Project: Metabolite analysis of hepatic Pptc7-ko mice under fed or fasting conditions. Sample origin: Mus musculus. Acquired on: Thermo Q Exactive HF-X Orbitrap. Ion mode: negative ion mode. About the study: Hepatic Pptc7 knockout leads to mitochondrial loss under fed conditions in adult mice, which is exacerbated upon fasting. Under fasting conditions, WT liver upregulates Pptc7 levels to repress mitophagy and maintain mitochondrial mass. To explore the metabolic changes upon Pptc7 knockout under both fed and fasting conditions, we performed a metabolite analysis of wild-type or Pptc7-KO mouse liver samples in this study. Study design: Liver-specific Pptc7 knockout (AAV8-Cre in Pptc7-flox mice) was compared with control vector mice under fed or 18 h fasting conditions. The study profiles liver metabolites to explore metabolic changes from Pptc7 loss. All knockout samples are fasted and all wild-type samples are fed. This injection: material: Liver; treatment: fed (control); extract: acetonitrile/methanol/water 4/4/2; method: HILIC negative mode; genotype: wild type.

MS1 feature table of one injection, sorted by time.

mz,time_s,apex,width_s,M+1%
430.934,675,1.0e6,5,-
495.042,675,9.9e5,4,-
308.950,675,9.0e5,6,-
236.023,675,9.0e5,3,-
260.088,675,8.5e5,6,-
325.519,675,7.9e5,4,-
248.728,675,7.6e5,5,-
426.886,675,6.3e5,4,-
220.118,676,2.4e6,5,-
519.053,676,2.0e6,3,-
352.957,676,7.7e5,4,-
356.099,676,7.7e5,5,-
406.935,676,6.0e5,6,-
412.924,676,5.9e5,5,-
464.904,676,5.5e5,6,-
555.008,676,5.5e5,4,-
268.974,676,1.8e6,3,-
234.002,676,6.2e5,4,-
365.002,677,4.0e6,3,-
462.953,677,3.6e6,3,-
480.964,677,3.0e6,3,15
213.961,677,2.6e6,5,-
152.995,677,2.5e6,4,-
305.028,677,2.3e6,4,-
420.997,677,2.3e6,3,-
538.979,677,2.0e6,2,-
166.017,677,1.9e6,9,-
271.931,677,1.8e6,5,18
540.931,677,1.6e6,3,-
504.910,677,1.5e6,3,-
261.001,677,1.3e6,5,-
408.922,677,1.2e6,3,-
610.113,677,1.1e6,4,21
250.972,677,1.1e6,3,-
486.899,677,8.5e5,2,-
363.033,677,8.1e5,4,-
332.111,677,6.8e5,3,-
249.235,677,6.3e5,5,-
273.984,677,5.6e5,3,-
502.035,677,5.4e5,3,-
